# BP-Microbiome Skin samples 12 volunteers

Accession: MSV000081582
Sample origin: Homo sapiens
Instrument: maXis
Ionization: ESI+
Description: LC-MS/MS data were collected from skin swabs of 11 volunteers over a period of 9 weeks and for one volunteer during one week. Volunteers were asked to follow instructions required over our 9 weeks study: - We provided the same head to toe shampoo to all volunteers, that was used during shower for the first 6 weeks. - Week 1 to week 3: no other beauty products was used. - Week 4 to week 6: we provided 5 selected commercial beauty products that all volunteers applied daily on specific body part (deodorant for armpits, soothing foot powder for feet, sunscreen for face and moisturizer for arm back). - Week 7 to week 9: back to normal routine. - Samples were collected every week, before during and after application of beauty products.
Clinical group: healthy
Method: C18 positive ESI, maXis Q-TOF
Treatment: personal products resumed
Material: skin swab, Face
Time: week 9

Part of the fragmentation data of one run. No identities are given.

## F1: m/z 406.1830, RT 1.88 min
84.8823:28 104.1046:40 111.0733:30 116.0707:30 129.0667:36 130.0442:31 183.1120:32 229.1123:29 239.1159:35 246.1355:27 251.0595:32 292.1192:35 301.1303:100 340.1147:36 347.0087:33 347.1049:31 353.1719:28 388.1591:36

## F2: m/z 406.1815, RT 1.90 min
99.0420:32 110.0708:36 129.1005:46 171.0325:37 178.0657:45 183.1108:100 211.1079:34 267.1017:34 276.1276:35 292.1292:36 300.1960:37 301.1310:64 302.1456:45 341.6597:33 388.1757:67 395.1854:38 398.1826:41 406.1856:45

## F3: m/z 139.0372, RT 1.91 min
84.9580:50 102.9667:100 120.9833:60 126.9614:59

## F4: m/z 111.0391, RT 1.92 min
87.0029:49 88.0226:44 99.0115:100 99.1132:14

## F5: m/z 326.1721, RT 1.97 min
110.0823:22 111.0732:38 121.0620:29 156.0808:38 181.0464:24 182.0885:26 208.1572:29 209.0875:27 209.1910:29 212.0906:27 215.1238:25 244.1123:27 265.1359:27 265.2428:25 267.2734:22 285.2758:24 307.1311:29 326.1681:100

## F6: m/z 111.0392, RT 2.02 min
87.0015:46 98.5094:45 99.0142:100

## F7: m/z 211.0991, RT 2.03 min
84.9573:45 86.0695:43 95.0509:56 105.0722:40 109.0668:30 110.1031:39 130.0758:35 133.0881:47 162.0035:39 175.0990:100 175.1358:46 186.9245:26 193.1092:34 193.1478:45 195.1172:34

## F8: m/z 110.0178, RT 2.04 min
91.9485:30 98.0178:45 99.0137:100 99.0400:18 99.9581:41

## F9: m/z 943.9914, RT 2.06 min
254.2732:31 259.1591:34 277.1124:29 286.0858:35 286.9977:32 392.1052:36 421.1229:32 450.0623:30 515.0534:33 625.6212:32 699.5551:38 701.9705:29 715.6942:47 744.0119:40 754.9946:50 789.0450:34 798.1397:31 944.0000:100

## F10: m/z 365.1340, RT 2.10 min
78.9246:51 121.0358:53 129.0983:54 139.0522:51 151.0910:57 158.0479:62 159.1126:67 166.1081:62 167.0703:100 181.0546:48 185.0769:51 187.1041:60 204.0363:50 205.0883:51 219.1429:54 232.1524:53 301.1199:58 345.1632:59

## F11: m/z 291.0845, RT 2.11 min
95.0490:63 123.0415:100 139.0394:72 140.0431:58 153.0472:51 160.0696:56 163.0350:54 179.0698:59 207.0654:58 209.1076:55 212.1079:60 224.0849:62 227.0377:56 241.0193:50 243.1690:76 244.1558:60 254.0892:68 258.1487:54

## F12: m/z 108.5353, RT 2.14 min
87.0056:19 89.5041:18 89.9485:11 98.5108:100

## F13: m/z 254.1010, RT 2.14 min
110.0719:50 117.0687:70 117.0924:37 133.0974:41 136.0750:66 138.0670:50 139.0357:64 153.0497:34 163.0807:47 175.0729:59 177.1094:46 181.1268:51 181.1535:47 208.0973:37 209.1048:44 210.0977:35 235.1211:35 239.1572:100

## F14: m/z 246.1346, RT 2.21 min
95.0491:28 99.0777:36 104.0701:19 132.0267:100 132.1017:21 151.0666:29 153.0498:34 156.1071:24 165.0900:25 170.0746:32 175.1203:22 193.1177:25 200.1253:31 201.0459:31 202.1382:31 213.1111:26 217.0322:23 246.1311:34

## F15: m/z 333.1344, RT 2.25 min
90.0597:19 105.0335:19 129.1005:21 137.0607:19 138.0623:19 149.0600:100 162.0946:22 164.0748:21 167.0700:37 173.1251:26 174.1298:19 215.1034:23 262.1120:19 280.1485:20 291.0836:18 292.2311:21 317.3069:19 331.2025:32

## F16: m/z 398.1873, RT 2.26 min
120.0797:56 134.0393:42 159.0792:42 167.0703:79 170.0797:60 184.0676:50 192.0774:45 232.1069:43 237.1004:52 283.2247:45 290.1904:42 332.1764:50 345.0449:50 365.1480:45 371.0865:45 373.7298:48 392.1089:46 398.1901:100

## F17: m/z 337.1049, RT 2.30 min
84.0491:56 91.0567:54 110.0683:57 111.0523:42 168.0739:46 171.1548:76 174.1508:57 193.1204:43 219.0164:43 230.0249:55 257.8518:39 258.1137:60 261.1471:43 292.1914:53 301.1500:42 302.1350:49 335.1303:39 337.1030:100

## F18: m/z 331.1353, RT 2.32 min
85.0380:9 86.0972:12 137.0580:22 149.0616:28 167.0707:23 169.0856:11 201.1247:12 211.1478:10 229.0550:12 231.0849:10 271.1025:11 277.1387:13 289.1604:9 296.1454:11 303.1170:9 312.1263:10 314.1208:12 331.1361:100

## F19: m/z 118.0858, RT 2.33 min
99.9541:12 118.0866:100

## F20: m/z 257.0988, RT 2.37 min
85.0601:15 105.0357:22 129.0464:15 129.0622:14 133.0623:15 137.0611:10 144.0735:13 148.0714:13 156.1345:10 165.0977:15 171.0950:11 184.0737:10 197.1303:21 199.0665:10 203.0862:14 222.1580:12 239.1560:11 257.1000:100

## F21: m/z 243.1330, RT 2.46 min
75.9802:21 81.0688:15 86.0947:30 87.0981:18 125.0690:21 125.0957:16 132.1004:67 133.1043:19 169.0934:15 187.0986:15 197.1273:91 197.1637:14 198.1280:19 218.9311:15 225.1039:14 225.1361:18 241.1429:16 243.1362:100

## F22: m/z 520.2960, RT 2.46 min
89.0570:100 125.0646:50 133.0832:90 152.1411:58 181.1214:52 199.1197:47 226.0878:45 250.0746:46 289.1064:47 303.0860:54 303.1425:83 322.1270:58 337.1033:47 389.1074:54 435.2193:46 443.9176:52 461.2179:47 507.5063:50

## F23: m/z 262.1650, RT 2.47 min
127.1519:54 132.1016:47 133.0974:50 136.0724:44 139.0826:63 141.0895:47 147.0595:46 149.1060:63 169.0883:60 175.1150:46 185.0648:50 188.0652:55 226.1452:51 243.1199:53 244.1207:52 245.0731:53 245.1425:100 246.1168:47

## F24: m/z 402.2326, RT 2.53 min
87.0406:47 103.0364:46 106.0548:46 121.0883:48 125.0424:46 129.1074:100 139.0381:52 159.0768:53 176.1002:44 189.1245:48 191.0842:45 207.1117:50 207.1411:55 231.1812:50 295.0724:48 301.0717:57 354.2375:48 402.2379:45

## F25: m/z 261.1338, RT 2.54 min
105.0682:34 118.0828:42 120.0863:49 123.0828:63 123.1225:46 133.1089:58 135.1395:46 139.0709:38 151.0788:66 157.0200:46 169.8854:52 183.0986:39 194.0802:60 195.1340:46 207.1342:38 217.0761:42 226.1162:38 243.1236:100

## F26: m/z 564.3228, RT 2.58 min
109.0316:34 133.0823:35 153.0541:78 185.0770:39 239.1452:43 283.1717:35 303.1432:69 366.1326:35 409.2224:37 435.2223:42 487.2505:35 493.1660:36 511.5177:35 514.2279:34 515.2682:100 529.3141:38 562.6602:46 564.3167:66

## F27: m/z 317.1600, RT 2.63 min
117.0536:24 125.0601:30 149.0564:46 157.1338:43 167.1088:24 172.1236:28 174.1023:84 175.1055:38 179.0300:24 181.0813:30 207.1113:53 219.8939:27 229.0461:28 231.9041:26 235.1729:23 285.1484:26 315.1400:32 317.1612:100

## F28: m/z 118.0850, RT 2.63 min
76.1067:19 99.9502:19 105.0213:17 118.0851:100

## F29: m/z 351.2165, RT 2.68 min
76.9798:40 87.0424:45 129.0599:41 130.0873:40 133.0852:86 171.1028:44 174.1640:48 183.0798:40 195.1225:43 197.0772:45 211.1248:47 284.1557:50 292.1497:54 307.1418:50 334.0814:43 334.1865:79 334.6935:100 335.1942:40

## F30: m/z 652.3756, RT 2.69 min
133.0858:69 133.1067:24 141.0567:25 153.0587:51 171.0718:25 177.1129:46 215.0946:38 217.1006:35 229.1065:31 251.1669:26 259.1168:25 303.1435:48 304.1423:30 347.1680:89 391.1967:33 603.3209:100 604.3190:43 652.3785:79

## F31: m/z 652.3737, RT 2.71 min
109.0254:28 133.0855:53 141.0543:23 153.0541:20 171.0654:33 177.1143:33 215.0939:40 239.1467:22 259.1186:23 303.1415:79 347.1703:28 361.1852:21 391.1930:60 435.2191:39 479.2478:23 603.3256:100 604.3267:29 652.3726:93

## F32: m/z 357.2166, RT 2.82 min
89.0562:64 99.0460:47 105.1151:50 107.0676:63 129.0548:50 133.0858:53 168.1215:48 177.1139:66 185.0811:58 195.1246:100 239.1508:67 251.0753:57 283.1745:45 303.1378:45 324.1755:77 324.6806:62 327.2074:51 347.1696:78

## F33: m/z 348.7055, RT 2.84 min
109.1043:36 131.0687:36 132.9897:46 133.0869:56 136.0725:39 151.0984:39 157.0998:42 169.0510:49 174.0880:40 188.0762:37 220.0659:99 238.0775:85 239.1458:41 295.1908:41 307.0131:38 307.1139:100 308.1043:42 324.1807:48

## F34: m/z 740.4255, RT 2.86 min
133.0863:58 153.0522:23 177.1125:22 197.0812:20 241.1049:28 259.1166:25 303.1424:43 347.1694:41 348.1780:17 361.1828:20 391.1950:54 405.2124:24 435.2201:25 436.2274:29 479.2503:20 691.3749:54 692.3712:17 740.4210:100

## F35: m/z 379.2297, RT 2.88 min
89.0589:37 109.0264:31 125.0579:30 133.0835:100 153.0559:72 195.1208:57 217.1038:36 221.1389:30 239.1486:43 261.1316:33 283.1723:71 284.1793:41 303.1454:31 304.1494:37 305.1586:34 329.1613:34 346.1888:45 354.7027:34

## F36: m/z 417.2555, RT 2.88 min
109.0295:42 177.1101:48 182.0939:42 195.1164:49 197.0771:68 204.0817:42 239.1452:51 260.0912:41 317.1335:43 325.0414:49 328.2076:53 371.2254:46 391.2365:63 399.2394:46 400.2257:100 400.7322:84 409.2490:46 415.2405:54

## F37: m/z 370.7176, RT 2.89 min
97.0284:50 126.0447:54 130.1553:67 133.0876:83 141.0574:57 151.0952:89 152.0682:95 153.0548:100 156.0822:53 177.1113:74 195.1217:71 215.0919:86 217.1083:51 218.1171:59 239.1462:77 240.1561:86 327.2009:99 349.2118:56

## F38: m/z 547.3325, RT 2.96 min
89.0579:43 129.1028:27 132.9117:40 133.0833:44 153.0522:24 161.0713:31 175.0965:25 179.1018:24 221.1367:29 237.1410:31 259.0759:26 321.9771:26 336.1666:32 467.1927:28 527.0145:35 530.2825:24 545.1888:28 547.3315:100

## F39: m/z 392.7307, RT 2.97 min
89.0596:42 109.0268:25 133.0849:44 134.0877:21 151.0959:23 153.0543:41 168.1238:23 177.1117:42 195.1206:100 197.0802:42 239.1477:60 240.1331:23 241.1074:28 262.1411:24 273.1307:23 283.1708:52 327.1991:55 391.1945:53

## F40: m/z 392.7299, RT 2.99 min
89.0593:56 124.0964:34 125.0589:29 133.0858:69 134.0877:30 153.0542:53 195.1206:100 197.0779:39 239.1496:50 256.1723:30 283.1727:67 284.1781:34 300.2011:35 306.1684:31 327.1983:51 344.2184:30 347.1679:53 391.1952:42

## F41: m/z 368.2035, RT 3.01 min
89.0580:32 89.9711:33 114.0577:44 119.0820:32 123.0828:30 135.0286:31 140.0644:32 185.0892:39 195.1203:100 197.0785:32 221.0777:34 283.1814:34 284.1590:34 317.2221:32 327.1980:31 347.1602:39 359.1671:41 366.1371:43

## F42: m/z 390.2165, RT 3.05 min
89.0588:72 121.0533:62 133.0843:97 146.8955:43 151.0947:68 153.0534:81 177.1130:70 192.0343:45 195.1319:45 221.1353:43 225.1336:39 260.1264:39 283.1742:100 287.0717:40 287.1862:42 358.1091:42 368.2238:40 388.1981:51

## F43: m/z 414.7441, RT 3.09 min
109.0275:75 124.0955:52 127.0421:38 133.0852:75 151.0974:42 153.0521:55 168.1224:41 177.1113:58 195.1234:60 217.1001:44 239.1487:100 283.1752:81 303.1436:34 306.1671:33 327.2017:86 347.1684:63 391.1996:65 398.7227:36

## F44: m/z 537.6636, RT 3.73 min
81.0321:33 89.0592:57 109.0271:46 113.0568:31 133.0847:100 177.1113:38 195.1312:36 221.1379:33 241.1043:40 283.1770:35 327.2018:47 344.2328:47 349.1773:40 359.2085:32 388.2471:42 393.2041:31 415.2521:34 437.2344:33

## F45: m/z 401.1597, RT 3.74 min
111.0837:23 123.0800:24 157.0622:25 167.0701:28 233.0986:22 277.0791:28 300.0547:24 310.1065:28 315.0947:32 324.0944:24 330.1120:31 331.1199:35 339.1163:32 351.1173:61 352.1315:28 365.2049:25 383.1495:100 401.1537:65

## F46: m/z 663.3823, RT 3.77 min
89.0588:65 133.0867:100 155.0658:54 173.0817:77 177.1126:62 239.1493:44 249.1122:78 249.1478:43 283.1375:43 327.1954:60 347.1676:56 391.1881:56 393.2079:58 437.2031:50 479.2471:50 611.3260:67 656.9050:50 663.3781:49

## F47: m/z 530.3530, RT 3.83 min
109.0315:31 111.0606:30 123.0871:32 134.0923:39 139.0474:28 153.0620:29 166.0926:33 181.0786:26 183.0958:27 191.1473:32 202.1437:27 217.0847:30 301.0956:42 489.1480:27 507.7658:32 513.1870:27 528.2789:27 530.3529:100

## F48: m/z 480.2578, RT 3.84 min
102.0700:54 107.0522:43 121.1079:57 124.0814:50 133.0846:83 140.0713:42 145.0557:45 151.0934:70 155.0667:46 163.0629:46 174.0904:63 189.1271:43 191.1226:45 283.1729:100 292.8500:45 427.9219:49 432.2589:42 478.2833:59

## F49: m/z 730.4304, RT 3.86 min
133.0838:58 154.0942:40 168.1047:40 173.0873:44 195.1236:100 241.1048:60 262.1391:41 283.1678:38 333.0392:42 415.3092:61 435.2399:42 477.2324:62 482.7631:39 567.3049:55 678.1945:41 697.3796:39 699.3707:47 708.3736:74

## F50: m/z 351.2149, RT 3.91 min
98.0671:25 100.0456:27 103.0747:24 117.0902:33 125.0601:25 131.0868:26 135.9240:25 155.1077:26 181.0465:29 183.1765:28 205.1224:31 299.0949:33 333.1627:36 334.1504:24 334.2339:33 349.1713:53 349.2053:40 351.2113:100

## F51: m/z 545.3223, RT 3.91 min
89.0578:65 133.0864:97 155.0953:40 166.0849:41 173.0935:36 177.1107:100 199.1224:36 243.1493:42 283.1411:34 291.1990:35 294.6865:38 327.2164:45 331.1736:39 358.1543:35 367.2518:41 390.2571:37 405.1509:40 489.2316:37

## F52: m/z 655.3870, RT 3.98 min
153.0612:63 171.0977:45 177.1095:85 215.1240:75 271.1552:49 285.1342:100 305.1940:49 318.1718:48 349.1823:58 452.9518:50 463.7619:61 519.3078:50 523.2688:61 558.2932:46 586.8173:48 616.3381:73 653.3923:53 655.3868:67

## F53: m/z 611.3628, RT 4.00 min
89.0758:39 102.0681:32 133.0835:100 168.1023:28 177.1085:40 201.1071:35 203.0918:28 221.1348:29 239.1990:31 245.1354:34 283.2015:30 327.1915:37 453.2859:28 586.8364:48 588.8704:29 591.7006:28 606.0532:37 609.3204:60

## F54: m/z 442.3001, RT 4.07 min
103.0757:88 133.1019:83 147.1221:77 148.1051:92 158.0878:100 176.0342:92 176.9321:90 195.1006:75 199.1223:77 203.1795:83 239.1711:90 290.2058:96 308.1423:82 367.0803:77 380.0435:77 391.2630:97 409.2170:77 434.2492:75

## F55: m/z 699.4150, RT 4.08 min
133.0895:47 175.1096:42 195.1219:42 198.0830:47 201.1103:47 256.1837:42 393.2084:75 415.2646:59 417.1586:39 422.2657:41 502.8012:39 523.2625:45 550.2753:42 567.2953:40 567.7784:43 637.3352:51 674.8870:82 699.4161:100

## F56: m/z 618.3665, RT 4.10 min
133.0850:51 151.0420:33 151.0933:42 195.1186:54 215.1313:100 216.1289:54 239.1515:48 241.1133:35 283.1796:52 300.2019:45 303.1864:57 327.1981:37 344.2242:41 347.1676:35 349.1764:35 387.2070:33 388.2480:46 524.2703:35

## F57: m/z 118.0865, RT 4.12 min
117.0881:16 118.0857:100

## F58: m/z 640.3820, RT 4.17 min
109.0253:67 133.0878:65 153.0529:73 177.1093:87 195.1218:55 215.1274:100 241.1058:60 259.1526:74 278.1881:54 285.1322:78 327.1962:91 371.2321:62 426.2687:58 470.2930:64 523.2792:85 567.2874:80 606.8522:55 640.3802:67

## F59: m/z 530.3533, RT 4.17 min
89.0626:56 103.0767:56 133.0854:70 146.0919:65 147.0980:54 168.1048:61 175.0939:54 183.1066:59 201.1106:100 221.1321:67 243.1876:75 261.1245:55 262.1149:54 285.1148:57 309.0608:63 332.1692:66 373.1881:91 479.3311:58

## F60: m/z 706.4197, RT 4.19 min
89.0570:31 109.0267:30 133.0845:36 195.1263:27 212.1473:32 215.1258:78 238.1669:28 239.1506:36 241.1034:45 257.1454:31 259.1579:39 278.1909:100 329.1505:26 365.1644:27 514.3199:26 682.9449:25 684.3640:26 706.4235:49

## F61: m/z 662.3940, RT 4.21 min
133.0852:40 191.0868:20 213.1195:18 215.1261:100 241.0995:25 278.2119:21 283.1782:32 285.1240:28 300.1994:26 314.9070:18 343.1047:19 351.2391:21 377.7063:19 435.2561:20 446.7399:20 637.8738:21 640.3448:21 662.3917:36

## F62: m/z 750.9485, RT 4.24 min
102.0700:71 115.9699:64 117.0794:69 149.0598:60 153.0558:100 177.1119:60 212.1484:85 215.1297:94 239.1495:68 283.1796:82 356.0767:62 391.2315:75 399.8980:61 423.2589:63 426.2579:71 437.2328:71 486.7766:62 662.2916:64

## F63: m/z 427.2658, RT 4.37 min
109.1083:45 134.0393:38 143.1133:47 193.1203:38 207.1373:43 213.0557:40 264.8026:45 305.2145:50 307.0823:41 337.2316:44 369.1475:41 394.2335:42 411.3000:45 413.2496:48 416.6999:43 418.2312:50 425.2461:52 427.2630:100

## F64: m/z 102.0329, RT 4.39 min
79.0164:92 95.9077:39 97.0293:100

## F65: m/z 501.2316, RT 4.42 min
85.0601:6 124.0396:6 133.0837:6 135.1141:7 162.0922:7 177.1253:8 189.1245:7 195.0980:6 199.1814:6 203.1032:8 207.1432:9 217.1112:9 283.0844:7 334.1505:6 401.2910:6 403.0531:6 499.2463:6 501.2297:100

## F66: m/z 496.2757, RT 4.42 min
111.0461:30 133.1020:27 155.0726:100 157.0894:79 175.0929:31 201.1108:49 210.1237:36 217.1090:93 218.1054:30 237.1006:29 263.1487:51 265.1015:27 271.1747:32 281.1778:33 417.2068:72 417.2361:30 433.2031:51 434.2067:36

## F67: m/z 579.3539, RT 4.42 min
127.0354:50 129.0893:50 135.1164:52 149.1328:54 219.1253:64 237.0945:58 239.1440:52 290.0842:55 308.1879:56 319.1796:56 324.0924:55 358.2448:50 359.1860:61 365.1349:100 417.2117:63 454.9508:64 567.3384:56 579.3522:77

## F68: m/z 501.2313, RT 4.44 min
121.0730:17 124.0839:17 127.1138:14 129.0554:15 131.0891:15 145.1013:13 203.1314:17 205.0883:15 217.1463:17 243.1722:14 263.1491:16 279.1627:17 373.1729:16 391.1177:15 445.2757:14 464.3097:17 476.2839:16 501.2286:100

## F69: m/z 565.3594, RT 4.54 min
99.0440:58 107.0500:64 124.0820:64 133.0845:100 177.1149:73 195.1229:54 206.0831:65 214.0901:59 261.0796:62 282.1987:54 319.1866:77 352.1416:59 354.1552:59 360.2228:63 375.2033:60 463.2652:69 547.3540:54 563.3665:62

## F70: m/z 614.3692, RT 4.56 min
102.0660:15 133.0469:15 136.0816:18 145.0486:36 146.0943:16 163.0614:22 165.0822:17 177.1093:20 219.2081:22 237.2187:35 238.2190:19 255.2294:100 255.2655:15 257.2348:22 273.2390:48 361.1589:16 435.3270:21 452.3380:14

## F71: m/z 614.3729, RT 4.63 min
80.0500:52 143.1062:51 149.1327:53 154.0547:46 163.0587:100 167.1087:53 185.1594:50 208.1371:52 212.1253:60 219.2097:72 255.2306:65 265.1360:88 273.2416:46 300.1911:76 305.8643:47 361.1854:52 597.2208:52 611.3795:48

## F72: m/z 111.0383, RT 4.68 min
87.0034:100 89.0288:61 93.8762:43 96.9324:40 97.0284:71 99.0182:66 102.0117:54

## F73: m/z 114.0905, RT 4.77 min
90.9487:21 114.0907:100

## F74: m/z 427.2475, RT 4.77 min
93.0692:100 140.0654:50 149.0965:51 163.1038:60 177.0911:52 191.1449:66 211.0268:55 297.1868:60 300.1896:52 344.1892:69 351.2174:57 365.2759:74 379.8426:58 381.2463:53 393.2322:59 399.2610:67 400.2606:57 409.2552:69
